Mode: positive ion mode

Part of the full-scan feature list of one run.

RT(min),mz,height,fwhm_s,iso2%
4.19,1218.521,4.2e3,9,-
4.19,1123.504,2.5e3,22,-
4.22,267.951,2.3e4,24,-
4.22,609.238,2.2e4,20,-
4.22,1123.719,1.6e4,15,-
4.22,810.341,1.3e4,20,-
4.22,1220.565,4.4e3,77,-
4.22,154.997,3.3e3,78,-
4.22,117.590,3.2e3,63,-
4.22,986.308,2.9e3,47,-
4.24,380.032,1.6e4,41,-
4.24,1124.800,2.0e3,9,-
4.27,304.641,2.8e4,162,-
4.27,312.998,1.5e4,20,-
4.27,811.440,9.6e3,16,-
4.27,561.843,8.7e3,317,-
4.27,1362.768,8.3e3,11,-
4.27,818.398,8.1e3,22,-
4.27,154.001,6.9e3,17,-
4.27,405.460,6.8e3,24,-
4.27,1495.752,5.7e3,33,-
4.27,308.997,5.4e3,17,-
4.27,1337.876,5.3e3,11,-
4.27,829.390,4.9e3,24,-
4.27,154.998,4.5e3,13,-
4.27,309.986,4.5e3,23,-
4.27,1280.560,4.3e3,22,-
4.27,550.852,4.1e3,26,-
4.27,154.999,3.9e3,21,-
4.27,811.457,3.8e3,19,-
4.27,265.949,3.0e3,47,-
4.27,609.209,1.9e3,22,-
4.27,609.350,1.5e3,18,-
4.33,308.012,1.4e3,13,-
4.40,304.629,2.1e3,27,-
4.43,1125.726,3.2e3,10,-
4.46,378.031,4.1e3,27,-
4.46,1140.581,2.0e3,20,-
4.49,382.029,1.8e3,28,-
4.52,269.948,5.2e3,46,-
4.52,154.001,4.0e3,19,-
4.52,609.228,3.2e3,28,-
4.52,1218.463,2.9e3,50,-
4.52,610.240,2.4e3,49,-
4.55,818.413,3.1e4,7,-
4.55,236.184,3.1e4,17,-
4.55,265.954,2.9e4,8,-
4.55,540.612,2.0e4,7,-
4.55,1101.620,1.4e4,15,-
4.55,812.421,1.4e4,7,-
4.55,311.992,1.2e4,8,-
4.55,811.902,1.2e4,11,-
4.55,380.032,1.1e4,10,-
4.55,834.408,9.4e3,7,-
4.55,1120.729,8.9e3,7,-
4.55,1081.221,8.7e3,13,-
4.55,811.876,8.6e3,7,-
4.55,153.998,7.9e3,8,-
4.55,236.182,7.3e3,15,-
4.55,657.265,6.7e3,9,-
4.55,818.369,6.6e3,8,-
4.55,821.892,6.4e3,11,-
4.55,154.997,6.2e3,11,-
4.55,405.451,6.1e3,8,-
4.55,203.096,5.7e3,17,-
4.55,608.270,5.4e3,11,-
4.55,818.900,5.4e3,9,-
4.55,117.590,5.3e3,7,-
4.55,1119.648,5.1e3,11,-
4.55,1125.610,4.9e3,216,-
4.55,236.180,4.8e3,11,-
4.55,305.135,4.8e3,7,-
4.55,267.946,4.7e3,8,-
4.55,154.001,4.6e3,47,-
4.55,562.328,4.4e3,41,-
4.55,223.557,4.2e3,32,-
4.55,812.404,4.2e3,11,-
4.55,821.362,3.5e3,13,-
4.55,314.995,3.4e3,8,-
4.55,405.218,3.2e3,30,-
4.55,1217.601,3.1e3,13,-
4.55,1125.758,3.1e3,34,-
4.55,609.209,2.9e3,13,-
4.55,405.465,2.8e3,22,-
4.55,609.324,2.6e3,54,-
4.55,405.188,2.6e3,22,-
4.55,309.986,2.6e3,21,-
4.55,843.436,2.5e3,20,-
4.55,305.138,2.3e3,22,-
4.55,625.250,2.2e3,26,-
4.55,203.090,2.1e3,13,-
4.57,1080.554,5.9e3,61,-
4.57,611.277,5.3e3,15,-
4.57,562.320,5.1e3,19,-
4.57,607.240,2.8e3,10,-
4.60,1123.716,1.2e4,13,-
4.74,1419.191,3.3e3,51,-
4.74,562.846,1.4e3,10,-
4.77,1127.693,2.8e3,17,-
4.77,117.591,1.6e3,34,-
